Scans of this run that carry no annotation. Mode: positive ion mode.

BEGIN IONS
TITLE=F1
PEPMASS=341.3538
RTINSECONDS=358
114.091 16
221.226 12
237.216 20
259.150 19
261.261 12
296.295 91
297.293 22
301.178 12
303.177 13
305.081 24
306.277 27
307.256 25
313.204 11
324.135 28
333.701 19
339.158 14
339.272 18
341.352 100
END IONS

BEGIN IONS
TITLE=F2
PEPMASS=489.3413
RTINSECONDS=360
167.114 13
216.969 10
285.184 12
297.229 10
318.255 10
331.219 11
355.211 10
362.191 10
401.171 15
419.171 12
424.373 13
438.181 10
443.197 12
444.200 10
470.254 10
472.353 10
486.308 17
489.341 100
END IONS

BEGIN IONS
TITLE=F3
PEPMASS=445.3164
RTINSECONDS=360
122.056 11
164.051 13
200.114 11
210.160 17
216.150 12
255.118 14
265.204 13
271.069 11
298.052 11
309.295 10
333.207 10
338.353 10
347.809 12
421.114 10
427.320 11
428.184 11
443.297 21
445.314 100
END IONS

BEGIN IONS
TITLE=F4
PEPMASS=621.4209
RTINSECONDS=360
177.067 11
239.085 11
267.160 12
268.260 13
299.194 13
335.148 12
375.174 11
393.159 14
415.318 15
459.692 16
512.669 14
575.174 14
604.311 12
605.372 13
607.366 11
618.882 13
619.328 12
621.417 100
END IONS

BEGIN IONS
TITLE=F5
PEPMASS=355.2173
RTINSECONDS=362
107.071 100
108.076 38
143.117 36
177.170 52
187.029 38
257.165 42
275.263 58
296.289 47
312.252 36
315.154 41
330.013 35
333.305 39
337.144 36
337.283 36
338.347 44
339.379 50
353.163 40
355.218 36
END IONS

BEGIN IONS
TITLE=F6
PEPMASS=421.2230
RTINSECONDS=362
89.057 5
145.152 4
156.078 4
228.074 4
253.207 5
283.170 4
308.080 3
320.992 4
322.309 6
334.701 5
341.267 100
342.172 5
342.269 15
343.269 3
352.193 5
373.224 4
381.176 4
421.219 15
END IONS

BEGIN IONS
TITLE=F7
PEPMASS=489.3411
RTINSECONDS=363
123.051 18
169.134 14
209.089 15
343.063 16
371.155 14
383.155 23
401.226 14
403.160 17
416.678 22
418.299 16
419.186 36
437.189 24
442.189 24
442.292 15
465.368 16
487.231 52
487.289 14
489.339 100
END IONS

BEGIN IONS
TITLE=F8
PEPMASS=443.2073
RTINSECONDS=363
89.061 3
105.017 3
133.086 3
142.938 4
143.072 3
177.109 3
195.061 4
195.122 4
204.126 3
363.308 10
372.256 2
381.150 2
391.336 3
419.176 4
432.041 2
441.267 4
441.319 3
443.204 100
END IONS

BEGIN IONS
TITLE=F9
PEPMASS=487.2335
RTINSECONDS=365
120.091 4
142.941 5
145.099 4
246.201 4
365.043 5
365.145 7
383.155 6
401.163 7
402.177 6
419.177 8
420.177 9
427.301 6
439.186 6
442.199 7
443.191 4
445.203 4
465.205 5
487.231 100
END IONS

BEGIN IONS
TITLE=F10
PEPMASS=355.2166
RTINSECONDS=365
107.073 96
107.099 68
108.071 53
113.136 53
121.100 66
167.145 56
186.915 56
187.027 96
199.071 59
219.060 62
233.196 53
294.255 56
296.294 100
298.314 58
303.298 62
313.186 61
332.296 54
338.337 80
END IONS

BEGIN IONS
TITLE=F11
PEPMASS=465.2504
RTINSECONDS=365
156.976 6
171.134 6
207.100 6
273.264 7
385.294 100
386.295 25
387.258 6
387.297 15
419.179 14
420.178 9
424.259 7
437.197 7
442.200 10
443.178 6
444.246 8
447.295 6
458.294 6
462.214 6
END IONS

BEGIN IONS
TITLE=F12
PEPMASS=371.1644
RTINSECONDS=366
90.974 14
107.072 13
153.049 12
154.932 14
190.945 12
209.149 12
214.038 12
215.066 14
233.235 14
250.810 12
263.235 12
275.098 16
318.978 13
328.199 20
354.336 13
369.172 27
369.250 12
371.164 100
END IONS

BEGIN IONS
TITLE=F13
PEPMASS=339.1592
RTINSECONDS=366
95.083 14
131.051 12
142.938 32
144.938 15
147.114 12
169.040 12
174.063 15
191.019 13
223.129 17
278.138 14
280.132 16
293.241 14
296.300 14
299.156 11
300.175 11
301.154 15
337.216 12
339.157 100
END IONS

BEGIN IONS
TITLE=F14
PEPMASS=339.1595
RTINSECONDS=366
127.072 12
131.074 10
137.061 16
142.940 43
185.927 15
223.207 13
295.302 14
296.295 18
299.160 12
300.158 10
305.245 12
321.285 15
329.183 14
332.696 17
337.100 18
337.202 11
337.230 13
339.157 100
END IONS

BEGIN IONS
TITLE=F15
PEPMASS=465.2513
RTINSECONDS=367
101.054 6
140.953 6
149.132 6
336.246 6
355.733 7
365.142 9
382.701 7
383.117 6
385.293 100
386.297 43
386.350 12
417.275 7
419.178 10
420.180 7
427.309 6
443.267 6
452.552 6
465.246 15
END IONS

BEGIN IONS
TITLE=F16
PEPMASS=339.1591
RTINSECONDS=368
86.096 10
142.939 33
149.101 9
228.134 9
232.144 11
247.155 9
270.932 10
285.051 12
299.161 18
303.236 10
304.307 9
304.700 9
313.729 10
319.729 9
337.063 11
337.188 10
337.246 10
339.160 100
END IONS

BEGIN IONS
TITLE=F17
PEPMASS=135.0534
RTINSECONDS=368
96.979 28
115.966 20
117.962 26
118.053 36
123.966 33
135.056 100
END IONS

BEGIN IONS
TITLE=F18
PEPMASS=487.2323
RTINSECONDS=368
133.088 24
239.146 15
302.281 8
318.081 9
365.147 12
401.165 25
407.339 15
407.421 10
407.750 8
408.340 13
419.176 22
425.682 8
437.183 11
438.211 12
442.193 21
444.201 14
485.342 9
487.234 100
END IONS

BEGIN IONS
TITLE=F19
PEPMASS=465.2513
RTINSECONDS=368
103.104 7
189.108 8
240.984 8
255.008 9
305.168 8
305.259 7
352.305 8
361.295 8
385.290 100
385.347 8
386.295 23
387.307 7
419.181 9
424.182 14
433.187 7
437.185 7
449.267 8
465.258 9
END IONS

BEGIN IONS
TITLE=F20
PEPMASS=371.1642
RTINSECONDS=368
111.080 20
154.938 17
172.946 16
184.215 18
274.773 17
283.257 26
291.049 16
295.227 16
304.186 16
326.065 16
328.249 17
329.161 16
329.204 16
346.209 18
354.334 31
369.165 28
369.241 34
371.166 100
END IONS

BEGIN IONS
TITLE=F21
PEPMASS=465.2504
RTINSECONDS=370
210.931 12
289.122 14
339.167 12
383.160 16
385.293 100
386.106 16
386.292 49
386.336 12
398.101 13
401.163 23
419.181 20
437.190 16
437.291 17
442.190 15
443.196 14
461.206 15
463.254 18
465.245 13
END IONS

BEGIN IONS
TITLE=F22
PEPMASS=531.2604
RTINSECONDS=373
89.057 12
111.082 5
166.090 5
191.099 6
209.126 6
258.993 6
314.212 5
383.144 5
419.184 6
431.165 6
442.166 5
451.364 18
461.229 6
471.320 9
525.279 6
528.338 10
529.581 6
531.256 100
END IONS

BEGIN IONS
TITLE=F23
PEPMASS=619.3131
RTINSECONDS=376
87.043 3
106.878 3
239.128 3
240.092 5
264.815 3
265.110 3
284.332 4
355.230 3
365.129 5
479.287 3
499.357 21
500.364 6
515.354 4
540.435 3
559.388 4
580.390 3
617.367 4
619.310 100
END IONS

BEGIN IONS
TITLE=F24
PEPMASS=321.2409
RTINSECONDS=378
93.071 22
105.031 27
184.925 25
210.108 14
211.911 21
229.186 29
249.112 22
303.187 15
309.925 3
319.231 20
319.256 25
321.241 100
END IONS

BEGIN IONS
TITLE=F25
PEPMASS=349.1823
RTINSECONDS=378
107.083 63
155.080 74
163.153 100
171.954 10
199.161 27
234.958 55
238.105 40
253.191 69
258.126 94
262.249 56
263.232 64
307.329 45
309.222 32
321.178 61
324.107 84
335.699 68
347.168 58
347.246 63
END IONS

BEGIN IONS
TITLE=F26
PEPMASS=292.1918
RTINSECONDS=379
80.945 52
136.077 75
161.066 69
180.065 73
181.070 34
227.101 64
234.002 78
250.184 58
250.732 22
264.152 57
271.076 55
277.207 31
286.755 78
288.097 9
290.184 64
292.192 100
END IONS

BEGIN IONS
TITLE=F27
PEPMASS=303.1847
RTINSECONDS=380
96.993 9
121.012 58
135.117 26
189.048 22
204.086 33
205.153 35
221.102 100
222.100 33
230.084 19
237.109 28
272.177 19
274.126 26
285.165 33
299.201 47
301.142 80
301.199 19
301.279 29
END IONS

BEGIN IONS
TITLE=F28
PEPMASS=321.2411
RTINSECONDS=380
85.100 15
111.080 19
130.072 19
224.102 18
261.843 21
263.145 11
273.903 11
277.231 20
279.148 21
286.153 13
295.063 19
303.236 18
304.283 17
319.225 17
321.240 100
END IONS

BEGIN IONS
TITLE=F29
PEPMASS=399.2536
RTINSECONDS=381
98.987 54
101.093 62
135.117 60
161.137 53
183.174 54
199.080 69
199.155 57
228.212 59
283.260 71
296.284 90
297.099 59
299.163 100
310.300 70
317.159 56
324.322 72
334.239 54
397.180 67
397.275 64
END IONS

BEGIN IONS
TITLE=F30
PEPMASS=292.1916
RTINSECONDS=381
90.122 20
131.085 25
136.073 25
143.087 13
149.023 24
149.098 31
149.957 18
151.096 28
161.064 19
180.067 12
180.079 20
181.075 30
211.190 20
234.187 18
250.174 20
267.122 23
273.107 24
292.191 100
END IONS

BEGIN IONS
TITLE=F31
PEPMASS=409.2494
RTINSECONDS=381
145.044 15
148.063 14
208.101 14
227.158 15
227.201 14
283.796 15
301.172 16
335.007 15
339.148 15
348.322 16
358.231 15
358.736 17
371.164 49
384.181 16
407.212 15
407.286 16
407.324 23
409.250 100
END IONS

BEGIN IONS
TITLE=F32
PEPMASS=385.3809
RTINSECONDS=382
97.019 5
159.154 5
196.080 5
227.202 6
255.138 5
271.163 6
297.290 8
323.124 5
324.328 100
325.328 24
336.717 5
342.217 5
348.868 5
351.719 5
363.688 6
378.964 6
383.306 5
385.381 59
END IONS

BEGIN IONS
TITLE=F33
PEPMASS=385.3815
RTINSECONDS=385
111.075 7
135.084 7
154.022 8
174.073 7
190.791 7
193.117 7
205.087 8
209.045 8
264.191 8
303.156 7
323.391 8
323.692 7
324.325 100
325.327 21
326.126 7
326.335 9
332.210 7
385.380 50
END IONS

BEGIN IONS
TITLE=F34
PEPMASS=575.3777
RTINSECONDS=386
87.047 2
115.066 2
177.109 2
183.055 2
199.136 3
210.108 2
311.226 3
363.228 2
411.005 2
455.334 3
488.358 2
515.681 2
572.268 2
572.335 2
572.663 2
573.360 7
573.837 3
575.376 100
END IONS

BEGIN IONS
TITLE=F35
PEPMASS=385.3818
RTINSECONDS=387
91.052 5
93.076 6
108.092 5
127.151 5
133.085 5
260.018 5
313.165 5
324.325 100
324.376 7
325.327 22
329.200 5
339.162 5
345.310 5
350.693 5
361.695 5
383.198 7
383.271 6
385.379 68
END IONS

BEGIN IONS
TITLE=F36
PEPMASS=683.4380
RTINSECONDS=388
168.888 2
184.074 2
213.221 2
227.202 3
243.115 2
352.277 5
375.190 2
419.215 3
428.098 2
435.222 4
557.276 2
597.323 4
599.333 3
605.426 6
606.427 3
611.328 3
681.426 4
683.432 100
END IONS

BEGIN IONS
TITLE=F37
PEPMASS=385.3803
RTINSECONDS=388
97.103 4
165.100 4
174.126 5
183.142 4
227.092 4
263.154 6
267.086 4
267.261 4
297.291 4
324.257 4
324.326 100
325.325 15
331.199 5
338.328 4
339.338 4
349.231 4
383.174 5
385.375 42
END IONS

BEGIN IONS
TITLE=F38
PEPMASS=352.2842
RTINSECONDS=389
109.099 19
120.054 24
127.153 25
160.078 22
208.178 19
221.090 18
221.173 17
238.213 16
249.225 18
315.175 16
321.322 17
322.323 16
341.014 16
350.020 20
350.202 16
350.344 33
350.779 19
352.280 100
END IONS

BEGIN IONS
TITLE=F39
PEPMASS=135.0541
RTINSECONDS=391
107.087 32
135.056 100
END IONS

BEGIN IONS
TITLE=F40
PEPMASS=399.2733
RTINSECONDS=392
102.066 12
113.059 13
143.080 13
159.119 13
165.091 17
177.086 12
188.158 15
212.091 12
271.156 16
271.162 23
285.128 15
298.304 13
302.146 14
362.850 12
397.201 14
397.234 37
397.744 28
399.273 100
END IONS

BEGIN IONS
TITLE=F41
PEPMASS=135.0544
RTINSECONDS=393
102.918 25
135.052 100
END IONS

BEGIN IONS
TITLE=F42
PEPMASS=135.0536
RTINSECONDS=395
82.819 25
117.960 17
135.054 100
END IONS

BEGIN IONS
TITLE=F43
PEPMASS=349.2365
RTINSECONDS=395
131.088 13
173.133 12
180.104 16
185.096 11
194.127 12
234.111 18
239.144 18
239.236 12
303.323 12
306.208 13
318.698 12
321.306 16
322.323 11
327.658 13
330.704 15
347.135 12
347.221 12
349.236 100
END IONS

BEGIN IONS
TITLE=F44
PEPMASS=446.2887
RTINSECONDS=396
87.041 8
133.084 6
163.143 4
167.086 4
173.127 5
204.075 5
222.162 5
276.150 4
339.151 4
366.980 5
367.109 5
409.327 4
429.754 5
435.802 5
443.732 7
444.291 5
444.377 4
446.285 100
END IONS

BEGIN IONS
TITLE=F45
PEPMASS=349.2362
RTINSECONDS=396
81.019 12
149.128 12
165.036 10
165.118 12
201.935 11
235.132 11
254.186 8
267.304 10
269.076 10
273.021 11
301.217 8
308.251 9
319.174 13
322.787 10
336.217 9
347.235 12
347.265 11
349.237 100
END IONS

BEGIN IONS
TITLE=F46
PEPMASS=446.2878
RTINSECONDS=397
85.100 4
89.057 7
125.096 4
133.090 6
146.093 4
177.109 4
210.115 4
232.122 4
294.690 4
333.193 4
383.207 5
422.740 4
435.283 5
437.236 4
443.817 4
444.266 5
444.335 5
446.286 100
END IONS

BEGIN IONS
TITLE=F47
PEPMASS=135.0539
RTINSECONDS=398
82.864 40
108.311 36
121.093 47
135.052 100
END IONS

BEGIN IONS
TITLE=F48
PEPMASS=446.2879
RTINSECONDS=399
125.060 8
129.087 11
164.104 11
177.117 11
233.172 9
236.118 9
281.155 10
334.188 13
368.200 11
391.273 10
402.250 8
412.821 9
415.278 9
418.710 10
435.288 11
443.343 12
444.339 12
446.283 100
END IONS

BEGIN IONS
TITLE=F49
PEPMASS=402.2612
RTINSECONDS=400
95.044 12
155.105 18
163.079 14
170.159 12
177.112 11
199.158 13
281.239 18
311.703 11
336.318 12
343.229 12
374.955 13
400.218 13
400.239 13
400.274 12
400.304 30
400.388 12
400.760 12
402.261 100
END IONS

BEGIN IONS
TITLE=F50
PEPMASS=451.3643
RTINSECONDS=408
83.088 29
89.058 60
113.137 31
125.074 34
133.083 100
195.096 32
195.115 29
221.133 30
239.150 38
257.245 32
282.769 38
283.177 44
283.204 35
284.175 32
319.196 28
327.230 29
369.295 36
385.306 51
END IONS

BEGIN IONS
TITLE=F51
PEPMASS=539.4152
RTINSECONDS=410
89.061 76
105.070 57
125.096 52
133.084 57
141.093 54
144.080 52
208.109 53
245.139 55
251.125 57
319.142 62
363.316 53
421.421 64
428.193 54
472.237 52
499.142 52
507.495 66
537.324 60
539.412 100
END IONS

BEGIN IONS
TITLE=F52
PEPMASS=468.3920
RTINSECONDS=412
135.051 40
163.146 31
169.067 30
181.128 32
195.126 35
204.024 32
249.144 30
283.172 32
387.776 35
391.281 32
415.169 34
421.376 32
423.367 38
426.310 35
449.262 32
451.360 56
452.421 34
468.388 100
END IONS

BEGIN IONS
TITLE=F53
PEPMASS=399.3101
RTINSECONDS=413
143.051 11
182.075 7
244.230 8
262.130 9
274.130 9
296.301 7
306.883 11
310.164 8
311.297 13
312.297 8
339.267 11
341.254 8
346.694 8
353.324 8
374.732 9
397.269 15
397.367 9
399.306 100
END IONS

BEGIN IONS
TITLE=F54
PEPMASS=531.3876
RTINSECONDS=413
109.103 10
210.114 8
251.075 11
251.239 9
254.148 9
273.090 8
341.246 10
347.198 9
372.256 10
409.217 8
471.239 13
497.817 22
498.315 15
502.806 8
521.320 9
528.268 9
529.356 12
531.384 100
END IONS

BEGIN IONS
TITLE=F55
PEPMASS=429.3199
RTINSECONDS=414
89.061 2
99.041 1
150.923 1
151.096 5
189.105 1
219.131 2
226.950 3
247.098 1
309.666 1
336.321 1
347.316 8
348.320 3
363.244 2
384.301 1
419.304 1
427.209 10
427.303 2
429.319 100
END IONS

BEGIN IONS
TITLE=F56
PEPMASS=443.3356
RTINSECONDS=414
95.081 7
133.099 8
226.113 7
237.167 10
269.186 7
283.220 7
297.089 7
311.294 12
319.117 9
332.278 7
332.967 7
365.221 6
365.400 7
378.266 7
422.348 7
441.175 7
441.242 6
443.332 100
END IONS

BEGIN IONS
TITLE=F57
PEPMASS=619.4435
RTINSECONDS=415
219.137 6
235.147 7
268.267 6
301.216 6
301.876 7
307.273 6
336.880 6
347.420 6
350.671 7
453.792 10
509.248 8
548.839 8
552.741 7
591.361 7
610.875 6
616.319 6
617.388 44
619.438 100
END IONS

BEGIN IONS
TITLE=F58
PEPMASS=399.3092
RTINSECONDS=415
93.079 5
123.135 5
188.103 5
203.976 6
245.117 5
279.264 5
280.246 5
307.174 11
311.314 10
318.074 5
330.989 5
339.265 9
341.265 5
351.260 6
393.239 5
397.194 9
397.266 6
399.307 100
END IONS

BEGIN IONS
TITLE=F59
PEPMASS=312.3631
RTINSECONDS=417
76.041 11
84.091 11
95.085 9
111.124 8
113.095 9
135.050 7
137.035 8
137.091 12
161.155 11
164.056 11
199.027 7
227.242 19
241.203 7
250.905 11
273.133 7
279.268 8
285.172 7
312.361 100
END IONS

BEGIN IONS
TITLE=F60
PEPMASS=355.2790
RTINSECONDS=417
109.102 12
117.057 14
119.092 11
122.111 10
149.098 10
245.226 10
263.237 20
281.262 11
285.185 21
295.217 10
297.291 11
303.281 14
331.351 14
332.307 11
332.369 10
337.279 10
353.257 17
355.281 100
END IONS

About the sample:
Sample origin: Homo sapiens
Instrument: maXis
Study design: Skin molecules were sampled by swabbing the hands of volunteers and their mobile phones to test whether traces of a person can be detected on objects. Runs cover several hand samples per volunteer plus one phone sample.
Extract: ethanol-water (1:1)
Material: hand skin swab
Clinical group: healthy
Method: C18 reverse phase, ESI positive, maXis
Title: Trace detection of skin molecules on objects Volunteers 1-11 MS/MS Data
